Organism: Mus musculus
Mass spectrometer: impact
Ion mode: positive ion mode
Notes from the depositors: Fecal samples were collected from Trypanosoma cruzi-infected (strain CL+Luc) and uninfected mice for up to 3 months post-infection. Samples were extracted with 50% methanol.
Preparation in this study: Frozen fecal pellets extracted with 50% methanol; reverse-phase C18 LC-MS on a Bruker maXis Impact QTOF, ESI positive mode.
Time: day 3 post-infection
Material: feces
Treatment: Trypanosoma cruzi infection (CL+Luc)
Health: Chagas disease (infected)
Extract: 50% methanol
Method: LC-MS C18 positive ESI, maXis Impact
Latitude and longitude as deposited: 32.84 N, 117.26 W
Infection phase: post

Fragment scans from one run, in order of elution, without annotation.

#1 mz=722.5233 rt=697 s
117.097,547  157.107,252  157.125,271  175.137,493  186.127,357  233.177,295  244.168,210  313.199,276  351.226,340  371.241,289
380.245,609  380.748,226  389.249,664  409.267,898  409.768,351  438.287,934  438.789,463  447.291,888  467.308,999  467.810,411
496.329,939  496.830,441  505.331,752  525.350,660  525.851,406  554.370,503  554.871,267  563.373,629  564.374,210  583.389,370
612.410,229  621.413,598  622.416,225  679.455,804  680.459,275  720.822,517

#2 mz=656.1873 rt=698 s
99.085,32  117.095,49  380.246,35  381.239,33  395.253,45  409.266,41  417.265,40  419.260,42  431.279,43  438.287,47
447.291,35  453.292,39  453.790,34  461.294,33  468.298,32  475.305,66  477.299,34  482.313,34  483.311,34  504.327,40
511.330,42  518.339,32  525.345,43  526.341,48  540.351,41  548.353,36  554.366,48  562.369,45  569.373,31  584.379,38
598.396,35  652.678,90  652.932,80  653.181,52  656.185,999

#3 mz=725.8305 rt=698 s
117.097,43  157.109,17  157.127,17  175.137,31  186.128,31  233.178,22  313.200,23  351.227,23  371.242,22  380.248,51
380.748,18  389.252,49  409.267,72  409.769,27  438.289,74  438.790,40  447.292,67  467.309,81  467.811,43  496.331,66
496.831,36  505.333,47  525.350,59  525.852,28  554.372,35  554.871,23  563.374,47  583.391,34  583.893,19  612.412,20
621.415,58  622.421,19  679.458,64  680.461,26  706.485,18  725.830,999

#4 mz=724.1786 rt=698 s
99.086,242  115.082,229  117.096,529  157.109,234  157.126,257  175.137,474  186.128,368  233.178,350  313.201,250  351.227,280
371.240,229  380.246,515  389.252,562  409.268,749  409.768,312  438.288,844  438.790,375  447.293,999  467.309,814  467.812,430
496.329,804  496.833,422  505.335,674  525.350,585  525.853,395  554.371,439  554.873,259  563.376,595  583.389,300  621.415,747
622.421,241  679.457,890  680.461,315  720.827,273  721.160,347  721.492,259

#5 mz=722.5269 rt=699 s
99.087,205  117.096,526  157.108,273  157.127,205  175.137,442  186.127,314  233.178,288  313.200,288  331.211,206  351.227,300
371.242,225  380.246,551  380.748,236  389.251,652  409.268,885  409.770,311  438.289,906  438.791,402  447.292,864  467.309,999
467.810,469  496.329,802  496.832,455  505.334,710  525.350,708  525.855,352  554.370,481  554.874,223  563.375,611  583.391,407
612.411,209  621.416,659  622.421,213  679.457,853  680.462,310  720.824,215

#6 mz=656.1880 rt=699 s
117.097,29  133.092,29  380.245,33  388.248,30  402.260,31  409.270,32  410.259,33  417.262,45  424.273,32  431.280,34
438.282,30  447.286,29  453.798,28  468.301,36  475.308,28  482.314,30  504.335,30  511.335,32  519.336,33  525.350,37
540.360,42  541.350,45  547.362,28  548.354,33  555.367,47  563.367,38  584.386,35  598.400,29  621.418,31  627.423,29
651.430,32  652.679,39  652.936,54  653.185,31  656.187,999

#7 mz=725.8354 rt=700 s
117.097,37  157.109,17  175.138,28  186.129,25  233.180,20  313.203,24  331.213,17  351.229,25  371.243,20  380.250,48
380.752,21  389.254,51  409.270,62  409.772,30  438.291,77  438.794,37  447.296,66  467.312,75  467.814,35  496.333,68
496.835,39  505.336,56  525.354,50  525.856,34  554.377,41  554.876,23  563.378,47  564.382,16  583.396,25  583.896,21
612.417,17  621.420,54  622.423,19  679.461,60  680.466,24  725.835,999

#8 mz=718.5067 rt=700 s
87.051,272  99.087,310  115.082,327  117.097,689  157.109,273  157.128,346  175.139,600  186.129,438  233.180,422  313.204,307
331.212,257  351.230,308  371.245,261  380.250,418  389.253,573  409.272,859  409.773,242  438.290,764  438.793,246  447.297,999
467.313,963  467.815,314  496.333,728  496.835,254  505.339,885  525.354,603  525.855,269  554.376,482  563.379,608  583.398,251
621.420,689  622.428,226  679.463,727  714.980,485  715.234,270  715.482,226

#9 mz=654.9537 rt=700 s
115.082,390  117.098,788  133.090,436  157.126,450  233.180,440  403.257,402  409.267,537  431.282,392  447.285,472  453.295,597
460.300,390  467.310,531  475.317,484  482.316,410  482.822,522  489.321,418  496.331,502  497.328,418  504.331,472  505.341,426
511.335,478  525.359,573  526.341,466  540.361,504  540.859,428  548.358,420  563.376,595  651.435,676  652.439,571  652.692,999
652.943,599  653.434,440

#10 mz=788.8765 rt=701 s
99.087,41  115.082,29  117.097,57  157.127,35  175.138,37  359.226,32  380.250,35  388.249,31  405.252,31  409.267,38
417.267,35  438.290,48  446.289,33  447.293,44  463.289,35  467.314,30  475.309,39  475.813,32  496.333,33  504.333,42
504.831,29  505.334,29  533.354,32  554.371,26  562.375,33  563.376,33  591.394,32  620.413,32  621.418,41  679.462,31
737.506,47  740.178,40  740.510,48  740.847,44  753.500,32  788.874,999

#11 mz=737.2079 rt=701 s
99.087,409  117.098,805  157.129,444  175.138,609  186.128,401  373.242,595  375.237,439  380.249,517  389.254,563  402.261,738
409.271,697  431.282,935  433.281,673  438.293,750  447.295,701  460.304,999  460.806,503  467.310,866  467.813,354  489.326,802
489.828,450  491.322,429  496.334,730  505.339,579  518.348,782  518.850,365  525.355,499  547.366,490  549.363,402  554.377,441
563.382,462  607.406,460  621.420,575  665.445,535  679.460,620  723.490,675

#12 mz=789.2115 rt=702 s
117.098,49  157.128,29  175.139,27  233.180,20  380.248,21  388.246,28  389.255,24  405.251,24  409.279,24  417.270,43
438.289,43  446.290,44  447.295,29  467.314,38  475.311,42  475.812,23  496.331,26  504.331,36  504.831,21  505.336,27
525.356,26  533.350,43  554.376,20  562.374,32  563.375,23  591.395,33  620.411,22  621.425,23  679.467,39  725.504,30
737.508,35  740.181,25  740.509,32  740.845,28  753.498,22  789.211,999

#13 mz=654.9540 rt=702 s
175.136,695  226.958,477  233.180,428  313.203,428  388.247,428  389.236,436  395.254,487  402.264,481  403.255,457  424.268,689
438.291,565  447.298,603  453.294,500  467.311,469  467.820,414  482.320,483  489.323,512  496.332,655  505.327,681  511.340,449
519.337,506  525.356,591  547.365,500  547.865,406  554.376,422  563.372,393  576.389,408  612.419,518  651.432,559  652.434,999
652.690,809  652.941,532

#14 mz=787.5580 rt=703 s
99.087,487  117.098,999  157.129,469  175.138,630  186.131,347  233.180,400  380.251,520  389.254,349  405.252,333  409.270,578
417.266,433  438.293,625  446.289,524  447.296,625  467.310,500  475.312,478  504.330,724  505.337,602  525.356,424  533.353,521
554.378,376  562.372,467  562.873,377  563.376,407  591.396,468  621.421,407  637.423,371  679.462,584  695.457,364  725.504,340
737.505,619  740.180,415  740.508,639  740.842,445  753.498,429  784.535,550

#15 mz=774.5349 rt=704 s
99.087,25  117.097,34  157.128,30  175.140,25  186.130,23  361.223,29  380.251,32  389.255,29  395.253,31  409.269,29
424.277,36  438.292,38  438.795,24  447.297,33  453.297,46  467.311,42  467.814,22  477.306,26  482.319,55  496.336,34
511.342,40  511.840,22  525.357,31  540.362,40  569.380,29  583.400,27  593.384,22  621.422,30  679.463,29  725.500,86
725.835,98  726.173,58  726.506,36  737.505,40  767.516,31  774.535,999

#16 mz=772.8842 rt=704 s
99.088,295  117.097,542  157.128,298  175.139,431  226.956,301  233.180,405  389.253,360  409.272,397  419.263,296  424.277,517
438.291,460  447.296,467  453.295,484  453.800,299  467.317,421  477.309,305  482.318,448  482.821,321  496.335,378  511.338,503
511.846,311  525.352,349  540.364,488  554.378,298  563.380,304  679.458,525  709.471,293  725.500,999  725.837,780  726.169,833
726.502,372  737.504,388  767.516,347  769.526,271  769.864,531  770.195,409

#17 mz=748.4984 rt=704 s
703.729,26  725.502,999  725.836,959  726.170,745  726.503,325  726.838,152  727.174,81  744.501,35  744.843,198  745.180,222
745.516,167  745.853,104  746.186,26  746.511,26

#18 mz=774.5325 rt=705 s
99.087,24  117.098,42  175.137,27  366.231,23  389.254,34  395.254,27  409.269,43  419.264,30  424.275,45  438.290,41
447.295,32  453.293,31  453.798,24  467.314,34  477.304,22  482.317,45  496.331,34  496.833,21  505.335,28  511.337,50
525.353,26  540.360,29  540.861,24  554.374,22  569.380,22  593.390,21  621.422,26  679.461,34  709.470,26  725.500,57
725.835,87  726.170,47  726.505,24  737.500,40  767.513,29  774.533,999

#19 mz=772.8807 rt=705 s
117.097,424  157.127,355  175.139,380  186.127,260  226.957,283  233.182,284  380.247,298  389.252,272  409.268,340  419.265,414
424.272,363  438.294,400  447.293,340  453.297,424  467.310,398  477.299,323  482.314,283  482.821,338  496.332,296  505.339,291
511.336,384  525.355,289  540.360,379  554.374,339  569.881,274  621.419,323  679.460,296  709.473,294  725.500,730  725.833,999
726.168,694  726.502,292  737.504,386  767.516,389  769.530,268  769.864,304

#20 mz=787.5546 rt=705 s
99.088,728  115.081,609  117.097,999  157.128,605  175.138,948  186.129,478  359.225,464  380.252,551  388.246,499  417.265,637
438.290,874  438.790,568  446.287,813  447.296,750  463.286,516  467.310,556  475.310,838  496.334,529  504.326,739  505.337,968
533.350,664  554.376,525  562.372,749  562.873,512  563.381,706  591.395,500  621.419,596  649.433,509  679.460,676  725.497,685
737.503,584  740.507,714  740.844,488  753.497,458  784.531,591  785.513,484

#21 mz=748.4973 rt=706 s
725.500,906  725.750,29  725.834,999  726.169,690  726.504,351  726.843,145  727.174,48  744.842,264  745.180,318  745.513,247
745.849,130  746.182,42  746.514,21

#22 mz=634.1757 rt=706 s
90.984,96  158.969,92  226.957,308  362.931,27  388.251,35  409.270,48  438.284,33  453.794,34  467.302,32  467.812,33
468.308,27  475.312,30  482.321,28  489.828,35  490.324,27  496.331,56  505.332,27  525.358,28  525.855,29  540.355,34
547.875,30  554.382,39  583.398,34  630.683,40  630.928,59  631.177,61  631.403,118  632.408,74  634.178,999

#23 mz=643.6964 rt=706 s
117.098,424  380.255,252  380.752,272  388.250,240  389.256,232  395.257,262  402.264,240  409.272,333  431.281,224  438.288,334
447.297,248  454.290,280  460.305,282  467.309,473  468.309,223  489.324,351  496.330,265  497.324,234  511.338,246  519.339,246
525.357,279  526.343,299  547.871,257  554.374,418  570.871,216  583.391,282  640.414,999  640.921,877  641.429,619  641.930,448

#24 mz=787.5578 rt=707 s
87.051,331  117.097,999  133.093,327  157.128,643  175.139,693  233.179,421  347.208,368  380.251,360  388.250,335  389.253,320
405.252,399  409.270,649  417.266,435  438.289,442  446.290,491  447.297,649  463.287,393  467.309,480  467.816,393  475.307,447
496.333,424  504.330,549  505.335,420  533.354,347  562.369,357  563.375,498  583.396,317  591.391,316  620.417,334  621.417,410
679.458,515  695.461,403  725.506,320  737.509,480  740.511,457  785.519,462

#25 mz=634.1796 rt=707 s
90.984,50  117.100,21  158.970,112  226.955,247  359.232,21  381.249,20  395.251,42  410.259,25  417.272,22  424.268,20
438.290,24  439.282,23  446.290,21  447.291,24  453.295,20  460.303,27  489.323,22  496.335,37  504.318,20  518.838,22
525.350,29  535.350,20  540.356,27  606.387,27  621.413,23  630.669,30  630.931,21  631.403,109  632.102,24  632.433,33
634.178,999

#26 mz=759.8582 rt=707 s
115.080,34  117.097,47  175.138,39  179.123,29  186.129,32  373.242,28  375.237,28  389.257,31  402.262,35  409.270,37
431.282,42  438.290,42  438.792,28  447.294,50  460.307,60  460.809,31  467.312,44  467.816,32  489.327,52  496.333,51
505.335,36  518.346,41  525.356,33  547.372,31  621.422,42  679.457,36  723.489,28  737.502,28  740.177,120  740.512,100
740.843,75  741.177,41  756.504,34  756.996,31  757.499,29  759.858,999

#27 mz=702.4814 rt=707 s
115.081,298  117.097,387  133.089,296  175.139,341  226.957,999  389.251,354  438.293,494  447.300,462  467.311,426  467.817,336
482.318,256  496.334,260  497.330,284  505.337,341  525.358,469  533.345,271  554.373,348  554.883,280  555.374,379  613.409,282
621.415,431  635.425,258  656.939,278  679.459,260  681.452,276  681.960,325  698.955,598  699.460,525  699.966,405  700.217,728
700.464,457  700.975,258  702.481,829

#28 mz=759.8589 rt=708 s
99.087,41  117.098,52  157.128,38  175.139,49  233.181,26  373.246,27  380.250,33  389.259,37  402.267,33  409.270,45
431.287,45  433.282,32  438.291,42  447.299,43  460.307,54  460.805,27  467.310,49  489.327,41  496.333,41  505.338,27
518.350,38  525.352,31  547.365,31  549.363,27  554.375,30  563.382,27  576.386,29  621.425,30  665.448,33  679.460,36
723.487,26  737.503,52  740.175,50  740.513,69  740.850,38  759.859,999

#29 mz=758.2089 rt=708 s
99.088,281  117.098,493  175.138,281  389.256,273  402.267,388  409.272,320  431.285,490  433.283,285  438.293,304  447.295,347
460.307,305  467.313,314  489.327,294  489.828,267  491.328,224  496.329,251  496.839,223  505.343,244  518.344,267  547.365,241
549.364,212  563.378,228  576.389,234  621.419,320  634.429,212  679.465,265  723.491,226  737.504,464  740.178,326  740.509,530
740.844,240  754.853,774  755.187,999  755.520,642  755.858,409  756.499,275

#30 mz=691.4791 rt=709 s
87.052,242  99.087,291  115.081,230  117.097,411  133.092,308  175.139,245  226.957,452  233.180,230  395.255,225  410.269,240
438.292,240  439.280,363  446.288,226  447.291,289  475.311,286  497.328,288  504.333,283  505.331,255  519.833,253  525.355,291
526.350,250  555.366,333  563.365,278  577.376,257  584.385,233  671.457,311  678.450,236  681.447,334  688.474,277  688.964,619
689.214,999  689.462,945  689.709,300  689.970,262

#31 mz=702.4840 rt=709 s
87.052,209  117.096,449  157.128,232  158.970,290  175.139,340  226.957,999  380.247,207  388.248,252  409.273,269  410.256,270
431.280,252  438.294,365  447.296,271  460.305,227  467.312,285  496.331,238  505.339,232  519.346,297  525.362,359  548.360,201
554.382,268  583.403,209  621.421,216  635.418,203  681.958,251  682.216,207  698.954,450  699.465,407  699.714,203  699.968,533
700.215,229  700.471,292  700.722,214  702.481,494

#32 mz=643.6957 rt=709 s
117.097,324  402.259,381  409.271,267  409.777,227  431.280,341  438.288,448  438.806,235  439.280,313  461.292,298  467.311,519
467.814,290  489.324,307  490.328,227  496.333,570  496.837,246  497.329,252  518.351,301  519.340,256  525.354,437  525.858,268
541.352,328  563.376,343  605.421,258  606.412,238  612.418,300  640.417,799  640.920,999  641.421,395

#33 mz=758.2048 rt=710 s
117.097,873  157.128,664  175.138,501  233.179,479  313.201,493  389.257,531  402.263,661  409.270,855  431.282,743  433.278,902
438.287,705  447.296,828  460.301,663  467.312,999  489.325,691  491.322,857  496.335,915  496.834,573  505.333,722  518.346,816
525.353,692  547.363,492  554.378,515  563.379,675  607.405,489  621.421,613  679.458,603  723.488,563  737.501,693  740.179,484
740.507,599  754.517,550  754.858,606  755.181,861  755.523,772  756.495,670

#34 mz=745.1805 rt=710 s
87.052,30  117.097,56  157.129,36  175.138,42  380.249,45  380.751,34  389.252,47  409.270,99  409.773,35  438.290,77
438.794,41  447.292,66  467.311,76  467.813,51  496.331,92  505.335,41  525.356,58  525.857,37  554.372,38  554.876,35
563.380,53  583.400,37  621.425,49  679.461,71  725.499,509  725.834,493  726.168,276  726.501,126  726.841,34  737.506,53
741.510,60  741.845,34  743.007,37  743.255,44  743.502,38  745.181,999

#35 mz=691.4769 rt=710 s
115.083,328  117.096,414  157.127,330  175.137,504  177.117,312  186.129,364  226.959,350  389.249,409  431.275,374  438.296,457
439.279,424  446.288,342  453.295,409  467.312,611  469.314,359  482.315,333  496.330,561  505.332,368  525.357,478  540.363,361
583.392,359  605.399,361  613.408,338  621.415,450  670.952,488  688.711,354  688.974,373  689.211,999  689.454,949  689.713,680

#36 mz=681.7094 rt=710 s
133.092,36  347.206,48  405.244,37  410.259,43  417.265,54  432.277,37  453.293,51  468.303,41  475.309,43  482.307,41
497.326,57  504.331,69  519.338,56  525.352,48  526.344,46  533.354,41  540.353,41  555.369,44  562.366,36  569.877,36
576.382,36  613.406,37  635.421,45  643.417,35  667.445,46  677.958,42  678.207,146  678.452,204  678.710,115  678.964,49
679.422,47  679.460,63  681.709,999

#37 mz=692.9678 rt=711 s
87.050,61  117.096,63  175.137,61  363.202,47  438.288,69  439.282,62  446.288,92  447.292,65  460.301,51  467.812,51
475.309,137  496.336,56  511.336,56  519.337,51  525.358,59  526.334,49  548.356,50  554.373,78  555.368,71  555.862,51
562.370,87  569.380,49  577.377,54  583.400,54  584.386,54  591.396,53  628.908,47  642.425,47  667.446,47  689.457,93
689.971,59  690.455,50  692.965,999

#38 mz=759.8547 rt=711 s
99.087,27  117.098,39  157.127,30  186.129,27  373.240,27  380.249,26  389.256,31  402.261,35  409.267,36  431.282,33
433.278,28  438.289,41  438.790,28  447.291,31  460.302,41  460.804,25  467.310,38  467.812,31  489.321,46  489.826,24
491.319,32  496.332,46  505.335,33  518.344,44  525.349,32  547.365,37  554.373,24  563.374,23  576.387,26  621.416,29
665.444,24  679.460,36  723.485,31  737.499,39  740.505,30  759.853,999

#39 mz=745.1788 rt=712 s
117.096,58  175.137,51  186.127,43  313.201,32  351.227,33  380.247,64  389.251,64  409.267,75  409.773,38  438.288,84
438.790,39  447.292,67  467.308,88  467.812,67  496.331,92  496.833,48  505.335,53  525.352,67  525.853,34  554.372,44
554.878,27  563.381,42  583.393,41  612.413,26  621.417,43  679.457,53  725.498,209  725.832,219  726.166,136  726.499,55
726.834,38  737.499,63  738.505,38  741.507,39  743.502,34  745.179,999

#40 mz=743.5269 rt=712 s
87.051,65  117.096,163  157.127,80  175.137,115  186.127,92  233.179,71  351.226,93  380.246,108  389.253,126  409.269,176
438.289,171  438.787,80  447.294,178  467.309,215  467.812,77  496.331,214  496.831,73  505.332,144  525.352,174  525.853,76
554.372,83  563.379,148  583.394,73  621.418,162  679.457,160  725.496,431  725.832,332  726.165,191  737.500,169  740.175,719
740.243,97  740.506,999  740.752,80  740.844,636  741.176,311  741.508,136
